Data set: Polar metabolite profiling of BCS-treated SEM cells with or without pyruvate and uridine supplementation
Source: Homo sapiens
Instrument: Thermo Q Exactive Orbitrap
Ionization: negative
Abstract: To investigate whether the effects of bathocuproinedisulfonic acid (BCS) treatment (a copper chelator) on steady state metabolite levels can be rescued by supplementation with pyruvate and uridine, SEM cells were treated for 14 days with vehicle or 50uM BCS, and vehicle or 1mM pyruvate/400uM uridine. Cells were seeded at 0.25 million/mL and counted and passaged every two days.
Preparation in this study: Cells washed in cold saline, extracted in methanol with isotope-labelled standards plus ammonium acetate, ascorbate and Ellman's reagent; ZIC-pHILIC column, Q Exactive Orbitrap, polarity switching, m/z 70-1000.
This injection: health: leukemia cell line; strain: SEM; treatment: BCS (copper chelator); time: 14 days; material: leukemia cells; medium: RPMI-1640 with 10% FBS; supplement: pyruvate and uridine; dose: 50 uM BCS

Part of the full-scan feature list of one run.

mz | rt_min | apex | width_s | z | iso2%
215.067 | 7.23 | 1.1e5 | 9 | - | -
241.035 | 7.23 | 1.1e5 | 9 | - | -
231.051 | 7.23 | 1.0e5 | 12 | - | -
639.074 | 7.23 | 9.9e4 | 7 | - | -
293.997 | 7.23 | 9.6e4 | 12 | - | -
135.056 | 7.23 | 9.2e4 | 9 | - | -
275.021 | 7.23 | 9.2e4 | 6 | - | -
140.035 | 7.23 | 9.1e4 | 27 | - | -
129.032 | 7.23 | 8.2e4 | 7 | - | -
280.068 | 7.23 | 7.2e4 | 6 | - | -
463.012 | 7.23 | 7.2e4 | 33 | - | -
369.987 | 7.23 | 6.6e4 | 6 | - | -
600.983 | 7.23 | 6.0e4 | 6 | - | -
229.083 | 7.23 | 5.8e4 | 7 | - | -
473.085 | 7.23 | 5.7e4 | 6 | - | -
535.980 | 7.23 | 5.5e4 | 9 | - | -
364.944 | 7.25 | 4.1e5 | 9 | - | -
518.962 | 7.25 | 1.6e5 | 10 | - | -
365.053 | 7.25 | 1.6e5 | 9 | - | -
274.481 | 7.25 | 7.4e4 | 9 | - | -
123.999 | 7.25 | 1.3e6 | 10 | 1 | -
241.020 | 7.25 | 7.1e5 | 6 | - | -
150.002 | 7.25 | 6.0e5 | 9 | - | -
177.040 | 7.25 | 4.2e5 | 87 | - | -
579.001 | 7.25 | 2.6e5 | 6 | 1 | -
292.011 | 7.25 | 2.4e5 | 9 | - | -
334.990 | 7.25 | 2.1e5 | 12 | - | -
270.101 | 7.25 | 1.6e5 | 58 | - | -
201.113 | 7.25 | 1.3e5 | 92 | - | -
197.046 | 7.25 | 1.2e5 | 9 | - | -
127.076 | 7.25 | 1.1e5 | 15 | - | -
117.056 | 7.25 | 9.2e4 | 16 | - | -
200.174 | 7.25 | 8.9e4 | 56 | - | -
99.006 | 7.25 | 7.0e4 | 36 | - | -
252.485 | 7.25 | 5.9e4 | 6 | - | -
407.027 | 7.25 | 5.4e4 | 11 | - | -
586.992 | 7.27 | 3.5e5 | 8 | 1 | -
350.975 | 7.27 | 1.8e5 | 11 | - | -
116.072 | 7.28 | 1.0e6 | 13 | - | -
152.996 | 7.28 | 9.2e5 | 10 | - | -
197.031 | 7.28 | 4.8e5 | 9 | - | -
406.992 | 7.28 | 2.9e5 | 6 | - | -
151.026 | 7.28 | 2.1e5 | 9 | - | -
318.933 | 7.28 | 1.7e5 | 10 | - | -
423.060 | 7.28 | 1.4e5 | 25 | - | -
431.095 | 7.28 | 1.3e5 | 11 | - | -
113.024 | 7.28 | 1.3e5 | 60 | - | -
296.476 | 7.28 | 1.3e5 | 9 | - | -
197.977 | 7.28 | 1.1e5 | 18 | - | -
109.041 | 7.28 | 1.1e5 | 12 | - | -
219.015 | 7.28 | 9.5e4 | 51 | - | -
297.153 | 7.28 | 8.6e4 | 9 | - | -
121.082 | 7.28 | 7.5e4 | 6 | - | -
298.003 | 7.28 | 7.3e4 | 9 | - | -
319.987 | 7.28 | 6.8e4 | 7 | - | -
389.819 | 7.28 | 6.1e4 | 12 | - | -
316.740 | 7.28 | 5.8e4 | 4 | - | -
409.043 | 7.30 | 9.2e5 | 52 | - | -
425.003 | 7.30 | 1.5e5 | 10 | - | -
387.821 | 7.30 | 1.4e5 | 12 | - | -
120.070 | 7.30 | 8.5e5 | 6 | - | -
126.905 | 7.30 | 7.9e5 | 12 | - | -
123.015 | 7.30 | 5.1e5 | 7 | - | -
187.098 | 7.30 | 3.6e5 | 27 | - | -
502.980 | 7.30 | 1.7e5 | 4 | - | -
379.978 | 7.30 | 1.4e5 | 27 | - | -
305.051 | 7.30 | 9.9e4 | 12 | - | -
525.045 | 7.30 | 8.0e4 | 10 | - | -
213.002 | 7.30 | 5.8e4 | 7 | - | -
405.028 | 7.32 | 4.7e5 | 6 | - | -
245.039 | 7.32 | 3.7e5 | 9 | 1 | -
507.034 | 7.32 | 8.5e4 | 6 | - | -
421.002 | 7.32 | 7.7e4 | 6 | - | -
343.029 | 7.33 | 1.3e5 | 7 | - | -
217.016 | 7.33 | 1.3e5 | 12 | - | -
158.127 | 7.33 | 1.2e5 | 95 | - | -
131.071 | 7.33 | 1.0e5 | 88 | - | -
281.028 | 7.33 | 6.8e4 | 9 | - | -
100.012 | 7.33 | 6.2e4 | 15 | - | -
361.040 | 7.33 | 6.1e4 | 4 | - | -
465.069 | 7.33 | 5.6e4 | 9 | - | -
334.975 | 7.35 | 6.0e4 | 6 | - | -
143.108 | 7.35 | 1.2e6 | 65 | 1 | -
138.986 | 7.35 | 4.7e5 | 9 | - | -
229.986 | 7.35 | 2.5e5 | 3 | - | -
164.989 | 7.35 | 1.7e5 | 24 | - | -
98.025 | 7.35 | 1.5e5 | 68 | - | -
228.012 | 7.35 | 1.3e5 | 4 | - | -
335.038 | 7.35 | 9.8e4 | 29 | - | -
129.014 | 7.35 | 9.8e4 | 9 | - | -
197.996 | 7.35 | 9.7e4 | 10 | - | -
199.098 | 7.35 | 9.0e4 | 60 | - | -
128.980 | 7.35 | 7.0e4 | 12 | - | -
113.061 | 7.35 | 6.8e4 | 48 | - | -
321.985 | 7.35 | 6.1e4 | 6 | - | -
248.079 | 7.35 | 5.9e4 | 10 | - | -
115.076 | 7.38 | 9.5e5 | 144 | - | -
367.006 | 7.38 | 3.7e5 | 19 | - | -
265.056 | 7.38 | 2.3e5 | 12 | 1 | -
183.988 | 7.38 | 1.0e5 | 21 | - | -
334.996 | 7.38 | 1.0e5 | 18 | - | -
171.041 | 7.38 | 8.8e4 | 13 | - | -
255.062 | 7.38 | 8.8e4 | 13 | - | -
423.039 | 7.38 | 7.9e4 | 50 | - | -
303.045 | 7.38 | 7.7e4 | 30 | - | -
200.986 | 7.38 | 6.4e4 | 42 | - | -
402.107 | 7.38 | 5.4e4 | 12 | - | -
120.070 | 7.40 | 9.3e5 | 9 | - | -
138.002 | 7.40 | 9.1e5 | 18 | - | -
124.023 | 7.40 | 2.5e5 | 57 | - | -
460.078 | 7.40 | 2.2e5 | 13 | - | -
183.000 | 7.40 | 1.6e5 | 21 | - | -
215.020 | 7.40 | 1.4e5 | 9 | - | -
141.019 | 7.40 | 1.2e5 | 57 | - | -
151.061 | 7.40 | 1.1e5 | 13 | - | -
381.990 | 7.40 | 9.9e4 | 27 | - | -
207.023 | 7.40 | 8.6e4 | 19 | - | -
163.076 | 7.40 | 5.8e4 | 6 | - | -
477.069 | 7.40 | 5.8e4 | 15 | - | -
145.123 | 7.40 | 5.4e4 | 12 | - | -
461.074 | 7.42 | 7.4e5 | 15 | 1 | 5
469.084 | 7.42 | 7.6e4 | 18 | - | -
171.030 | 7.43 | 7.3e5 | 30 | 1 | -
220.179 | 7.43 | 2.8e5 | 57 | - | -
153.019 | 7.43 | 9.1e4 | 13 | - | -
148.994 | 7.43 | 7.1e4 | 23 | - | -
123.015 | 7.45 | 9.8e5 | 42 | 1 | -
356.998 | 7.45 | 1.8e5 | 33 | 1 | -
355.052 | 7.45 | 1.6e5 | 12 | - | -
254.015 | 7.45 | 1.6e5 | 31 | - | -
307.212 | 7.45 | 7.1e4 | 34 | - | -
157.123 | 7.48 | 1.3e6 | 149 | - | -
80.965 | 7.48 | 6.6e5 | 12 | - | -
479.085 | 7.48 | 2.4e5 | 16 | - | -
458.902 | 7.48 | 2.3e5 | 32 | 1 | 58
219.032 | 7.48 | 1.7e5 | 7 | - | -
303.035 | 7.48 | 1.4e5 | 20 | - | -
127.999 | 7.48 | 1.4e5 | 51 | - | -
375.074 | 7.48 | 1.3e5 | 7 | - | -
198.986 | 7.48 | 9.9e4 | 57 | - | -
335.000 | 7.48 | 8.4e4 | 7 | - | -
531.116 | 7.48 | 7.6e4 | 10 | 1 | -
143.035 | 7.48 | 7.6e4 | 45 | - | -
478.088 | 7.48 | 6.0e4 | 13 | - | -
96.970 | 7.48 | 5.7e4 | 27 | - | -
371.974 | 7.48 | 5.6e4 | 36 | - | -
229.986 | 7.50 | 1.3e6 | 3 | - | -
274.000 | 7.50 | 1.1e6 | 3 | 1 | 7
362.993 | 7.50 | 1.1e6 | 3 | - | -
275.013 | 7.50 | 1.0e6 | 3 | 1 | -
135.030 | 7.50 | 7.1e5 | 19 | - | -
380.986 | 7.50 | 7.0e5 | 28 | - | -
350.975 | 7.50 | 6.5e5 | 3 | - | -
175.025 | 7.50 | 5.9e5 | 6 | - | -
297.047 | 7.50 | 4.9e5 | 53 | - | -
426.937 | 7.50 | 4.6e5 | 3 | - | -
228.012 | 7.50 | 4.6e5 | 5 | - | -
586.992 | 7.50 | 4.4e5 | 3 | - | -
260.993 | 7.50 | 3.9e5 | 3 | - | -
305.032 | 7.50 | 3.5e5 | 10 | 1 | -
122.991 | 7.50 | 3.5e5 | 14 | - | -
110.991 | 7.50 | 3.3e5 | 6 | - | -
390.048 | 7.50 | 3.0e5 | 33 | - | -
321.001 | 7.50 | 2.5e5 | 3 | - | -
106.996 | 7.50 | 2.3e5 | 54 | - | -
275.979 | 7.50 | 2.3e5 | 4 | - | -
276.988 | 7.50 | 2.2e5 | 4 | - | -
136.040 | 7.50 | 2.0e5 | 109 | - | -
427.054 | 7.50 | 2.0e5 | 3 | - | -
426.070 | 7.50 | 2.0e5 | 3 | - | -
182.995 | 7.50 | 1.8e5 | 19 | - | -
416.947 | 7.50 | 1.7e5 | 4 | - | -
625.951 | 7.50 | 1.6e5 | 4 | - | -
249.150 | 7.50 | 1.6e5 | 53 | - | -
120.999 | 7.50 | 1.5e5 | 15 | - | -
172.958 | 7.50 | 1.2e5 | 30 | - | -
178.992 | 7.50 | 1.1e5 | 41 | - | -
302.052 | 7.50 | 1.1e5 | 5 | - | -
304.036 | 7.50 | 9.5e4 | 9 | - | -
135.971 | 7.50 | 9.3e4 | 42 | - | -
584.977 | 7.50 | 9.2e4 | 5 | - | -
382.983 | 7.50 | 6.8e4 | 22 | - | -
241.145 | 7.50 | 6.5e4 | 46 | - | -
352.970 | 7.50 | 6.1e4 | 5 | - | -
100.985 | 7.50 | 5.8e4 | 26 | - | -
179.035 | 7.50 | 5.8e4 | 6 | - | -
478.100 | 7.50 | 5.7e4 | 12 | - | -
304.067 | 7.50 | 5.7e4 | 5 | - | -
161.046 | 7.50 | 5.4e4 | 9 | - | -
476.085 | 7.53 | 1.5e5 | 13 | - | -
487.094 | 7.53 | 1.3e5 | 15 | - | -
215.067 | 7.53 | 1.1e5 | 11 | - | -
201.982 | 7.53 | 1.0e5 | 28 | - | -
527.043 | 7.53 | 9.7e4 | 25 | - | -
103.040 | 7.53 | 8.9e4 | 39 | - | -
453.088 | 7.53 | 8.7e4 | 15 | - | -
509.033 | 7.53 | 8.5e4 | 15 | - | -
323.043 | 7.53 | 7.9e4 | 11 | - | -
96.009 | 7.53 | 7.2e4 | 44 | - | -
320.043 | 7.53 | 6.2e4 | 9 | - | -
475.089 | 7.53 | 5.8e4 | 10 | - | -
406.044 | 7.55 | 4.0e5 | 31 | 1 | -
189.091 | 7.55 | 1.9e5 | 11 | - | -
149.046 | 7.55 | 1.3e5 | 18 | - | -
405.048 | 7.55 | 1.2e5 | 41 | - | -
424.054 | 7.55 | 1.1e5 | 27 | - | -
205.160 | 7.55 | 9.3e4 | 53 | - | -
398.058 | 7.55 | 7.2e4 | 29 | - | -
111.045 | 7.55 | 5.5e4 | 29 | - | -
169.000 | 7.58 | 1.6e5 | 41 | - | -
130.998 | 7.58 | 5.9e4 | 6 | - | -
130.015 | 7.60 | 7.8e5 | 9 | - | -
212.075 | 7.60 | 7.7e4 | 23 | - | -
348.029 | 7.60 | 6.7e4 | 27 | - | -
153.092 | 7.60 | 6.3e4 | 41 | - | -
163.113 | 7.60 | 6.2e4 | 36 | - | -
138.986 | 7.63 | 1.1e6 | 6 | - | -
229.986 | 7.63 | 5.9e5 | 3 | - | -
275.013 | 7.63 | 3.9e5 | 3 | - | -
586.992 | 7.63 | 3.5e5 | 4 | 1 | -
260.993 | 7.63 | 3.2e5 | 4 | - | -
274.000 | 7.63 | 3.1e5 | 3 | - | -
350.975 | 7.63 | 3.1e5 | 3 | - | -
362.993 | 7.63 | 3.0e5 | 3 | - | -
276.987 | 7.63 | 3.0e5 | 3 | - | -
426.937 | 7.63 | 2.7e5 | 4 | - | -
416.947 | 7.63 | 2.0e5 | 3 | - | -
625.951 | 7.63 | 1.9e5 | 4 | 1 | -
584.977 | 7.63 | 1.6e5 | 3 | - | -
228.012 | 7.63 | 1.5e5 | 3 | - | -
784.155 | 7.63 | 1.2e5 | 14 | 1 | -
168.984 | 7.63 | 9.4e4 | 23 | - | -
423.057 | 7.63 | 8.4e4 | 21 | - | -
137.940 | 7.63 | 7.3e4 | 51 | - | -
407.028 | 7.63 | 6.6e4 | 5 | - | -
167.037 | 7.63 | 6.2e4 | 11 | - | -
128.997 | 7.63 | 6.0e4 | 35 | - | -
152.981 | 7.63 | 6.0e4 | 24 | - | -
291.008 | 7.63 | 6.0e4 | 20 | - | -
236.005 | 7.63 | 5.8e4 | 11 | - | -
94.030 | 7.63 | 5.3e4 | 30 | - | -
330.047 | 7.65 | 2.5e5 | 22 | - | -
127.004 | 7.65 | 1.7e5 | 23 | - | -
425.057 | 7.65 | 1.3e5 | 14 | - | -
313.004 | 7.65 | 6.2e4 | 35 | - | -
423.070 | 7.65 | 5.8e4 | 17 | - | -
112.988 | 7.68 | 5.3e5 | 6 | - | -
170.993 | 7.68 | 1.0e5 | 12 | - | -
149.009 | 7.68 | 9.3e4 | 47 | - | -
170.028 | 7.68 | 8.2e4 | 50 | - | -
221.030 | 7.68 | 7.0e4 | 30 | - | -
118.030 | 7.68 | 5.5e4 | 26 | - | -
145.123 | 7.68 | 5.3e4 | 9 | - | -
347.026 | 7.70 | 3.6e5 | 33 | - | -
93.034 | 7.70 | 2.1e5 | 56 | - | -
390.982 | 7.70 | 1.1e5 | 25 | - | -
407.063 | 7.70 | 8.4e4 | 31 | - | -
173.118 | 7.70 | 7.4e4 | 41 | - | -
161.046 | 7.70 | 7.4e4 | 21 | - | -
334.996 | 7.70 | 7.0e4 | 17 | - | -
372.066 | 7.70 | 5.3e4 | 47 | - | -
75.009 | 7.73 | 9.0e5 | 45 | - | -
162.041 | 7.73 | 1.7e5 | 44 | - | -
193.072 | 7.73 | 1.4e5 | 14 | - | -
197.977 | 7.73 | 1.1e5 | 17 | - | -
127.040 | 7.73 | 8.1e4 | 45 | - | -
225.150 | 7.73 | 7.4e4 | 17 | - | -
191.010 | 7.73 | 6.2e4 | 11 | - | -
372.971 | 7.75 | 2.3e5 | 47 | - | -
235.170 | 7.75 | 1.5e5 | 49 | - | -
125.024 | 7.75 | 6.4e4 | 15 | - | -
187.061 | 7.75 | 5.8e4 | 39 | - | -
261.149 | 7.78 | 1.5e5 | 48 | - | -
166.040 | 7.78 | 8.4e4 | 53 | - | -
117.056 | 7.78 | 6.5e4 | 33 | - | -
223.134 | 7.78 | 6.2e4 | 25 | - | -
408.059 | 7.80 | 3.4e5 | 33 | - | -
323.062 | 7.80 | 2.3e5 | 26 | - | -
419.988 | 7.80 | 1.1e5 | 33 | - | -
245.043 | 7.80 | 1.0e5 | 8 | - | -
505.064 | 7.80 | 1.0e5 | 20 | - | -
409.025 | 7.80 | 8.5e4 | 9 | - | -
141.092 | 7.80 | 8.2e4 | 62 | - | -
159.103 | 7.80 | 6.4e4 | 51 | - | -
197.912 | 7.80 | 5.4e4 | 12 | - | -
229.119 | 7.80 | 5.3e4 | 11 | - | -
382.063 | 7.82 | 2.5e5 | 23 | - | -
259.046 | 7.82 | 1.7e5 | 37 | 1 | -
87.009 | 7.83 | 9.2e5 | 44 | - | -
80.965 | 7.83 | 6.4e5 | 42 | - | -
112.988 | 7.83 | 5.9e5 | 12 | - | -
401.057 | 7.83 | 4.2e5 | 47 | 1 | -
87.045 | 7.83 | 3.8e5 | 143 | - | -
365.993 | 7.83 | 3.7e5 | 28 | - | -
381.031 | 7.83 | 3.1e5 | 44 | - | -
223.028 | 7.83 | 2.8e5 | 53 | - | -
408.046 | 7.83 | 2.2e5 | 41 | - | -
321.046 | 7.83 | 1.6e5 | 33 | - | -
92.022 | 7.83 | 1.1e5 | 48 | - | -
96.977 | 7.83 | 1.0e5 | 47 | - | -
464.991 | 7.83 | 8.8e4 | 24 | - | -
211.134 | 7.83 | 7.5e4 | 24 | - | -
397.080 | 7.83 | 7.4e4 | 9 | - | -
93.019 | 7.83 | 6.9e4 | 36 | - | -
116.080 | 7.83 | 6.8e4 | 20 | - | -
152.035 | 7.83 | 6.6e4 | 53 | - | -
130.998 | 7.83 | 5.9e4 | 24 | - | -
371.066 | 7.85 | 1.7e5 | 53 | - | -
379.015 | 7.85 | 8.3e4 | 31 | - | -
331.049 | 7.85 | 8.0e4 | 25 | - | -
166.054 | 7.86 | 3.7e5 | 50 | - | -
74.991 | 7.86 | 1.7e5 | 53 | - | -
185.112 | 7.86 | 1.3e5 | 54 | - | -
210.034 | 7.86 | 8.8e4 | 47 | - | -
325.998 | 7.86 | 8.2e4 | 14 | - | -
404.044 | 7.86 | 8.1e4 | 22 | - | -
399.041 | 7.86 | 6.7e4 | 27 | - | -
364.053 | 7.88 | 2.1e5 | 28 | - | -
272.944 | 7.88 | 7.8e5 | 12 | 1 | -
201.040 | 7.88 | 1.4e5 | 32 | - | -
213.186 | 7.88 | 1.4e5 | 122 | - | -
243.051 | 7.88 | 1.3e5 | 24 | - | -
179.056 | 7.88 | 1.2e5 | 21 | - | -
578.931 | 7.88 | 9.4e4 | 9 | - | -
220.147 | 7.88 | 8.9e4 | 18 | - | -
386.034 | 7.88 | 7.8e4 | 17 | - | -
93.001 | 7.88 | 7.7e4 | 39 | - | -
169.051 | 7.88 | 7.7e4 | 33 | - | -
271.949 | 7.88 | 7.4e4 | 11 | - | -
342.045 | 7.88 | 6.5e4 | 19 | - | -
396.970 | 7.88 | 5.8e4 | 8 | - | -
151.997 | 7.88 | 5.3e4 | 21 | - | -
81.046 | 7.91 | 5.5e4 | 41 | - | -
270.946 | 7.93 | 7.6e5 | 14 | - | -
379.069 | 7.93 | 1.8e5 | 18 | - | -
78.919 | 7.93 | 1.0e5 | 14 | - | -
80.917 | 7.93 | 1.0e5 | 12 | - | -
135.045 | 7.93 | 8.3e4 | 48 | - | -
167.038 | 7.93 | 7.5e4 | 17 | - | -
189.052 | 7.93 | 5.6e4 | 29 | - | -
171.041 | 7.93 | 5.4e4 | 11 | - | -
299.044 | 7.95 | 6.2e4 | 50 | - | -
403.061 | 7.96 | 1.8e5 | 18 | - | -
249.170 | 7.96 | 1.0e5 | 44 | - | -
297.883 | 7.96 | 9.2e4 | 13 | - | -
123.902 | 7.96 | 7.8e4 | 9 | - | -
433.080 | 7.96 | 7.6e4 | 16 | - | -
253.093 | 7.96 | 6.4e4 | 9 | - | -
181.062 | 7.98 | 2.8e5 | 11 | - | -
351.074 | 7.98 | 1.8e5 | 12 | - | -
377.053 | 7.98 | 1.4e5 | 14 | - | -
163.062 | 7.98 | 1.2e5 | 48 | - | -
183.077 | 7.98 | 6.1e4 | 11 | - | -
239.129 | 7.98 | 5.4e4 | 5 | - | -
362.040 | 8.00 | 8.1e5 | 15 | - | -
295.885 | 8.00 | 1.2e5 | 11 | - | -
350.077 | 8.00 | 5.9e4 | 9 | - | -
96.970 | 8.01 | 5.4e5 | 5 | - | -
378.049 | 8.01 | 4.3e5 | 14 | - | -
380.064 | 8.01 | 4.2e5 | 16 | - | -
95.980 | 8.01 | 1.7e5 | 53 | - | -
477.069 | 8.01 | 1.4e5 | 12 | - | -
327.047 | 8.01 | 1.1e5 | 6 | - | -
247.994 | 8.01 | 1.0e5 | 9 | - | -
201.981 | 8.01 | 7.2e4 | 26 | - | -
168.984 | 8.01 | 6.2e4 | 8 | - | -
402.991 | 8.01 | 5.5e4 | 9 | - | -
344.976 | 8.03 | 6.4e4 | 15 | - | -
287.052 | 8.03 | 1.3e5 | 10 | - | -
397.007 | 8.03 | 1.1e5 | 13 | - | -
133.087 | 8.03 | 7.1e4 | 48 | - | -
207.015 | 8.03 | 6.7e4 | 30 | - | -
90.028 | 8.03 | 6.3e4 | 8 | - | -
380.052 | 8.06 | 4.2e5 | 15 | - | -
362.054 | 8.06 | 2.9e5 | 16 | - | -
163.031 | 8.06 | 1.4e5 | 11 | - | -
298.047 | 8.06 | 9.3e4 | 53 | - | -
111.020 | 8.06 | 7.7e4 | 42 | - | -
207.023 | 8.06 | 5.7e4 | 29 | - | -
459.025 | 8.06 | 5.6e4 | 14 | - | -
380.066 | 8.08 | 1.5e5 | 15 | - | -
393.048 | 8.08 | 1.3e5 | 12 | - | -
349.014 | 8.08 | 4.4e5 | 9 | - | -
353.009 | 8.08 | 2.5e5 | 8 | 1 | -
379.033 | 8.08 | 1.3e5 | 12 | - | -
163.017 | 8.08 | 1.2e5 | 6 | - | -
160.991 | 8.08 | 1.0e5 | 14 | - | -
258.023 | 8.08 | 8.7e4 | 9 | - | -
350.042 | 8.08 | 8.1e4 | 9 | - | -
163.080 | 8.08 | 7.9e4 | 8 | - | -
173.093 | 8.08 | 6.6e4 | 8 | - | -
335.084 | 8.10 | 8.5e4 | 12 | - | -
421.043 | 8.10 | 6.2e4 | 15 | - | -
71.014 | 8.11 | 3.9e5 | 27 | - | -
305.024 | 8.11 | 2.4e5 | 7 | - | -
163.017 | 8.11 | 2.1e5 | 8 | - | -
220.983 | 8.11 | 2.0e5 | 9 | - | -
266.998 | 8.11 | 1.8e5 | 11 | - | -
162.968 | 8.11 | 1.2e5 | 6 | - | -
431.030 | 8.11 | 8.3e4 | 50 | - | -
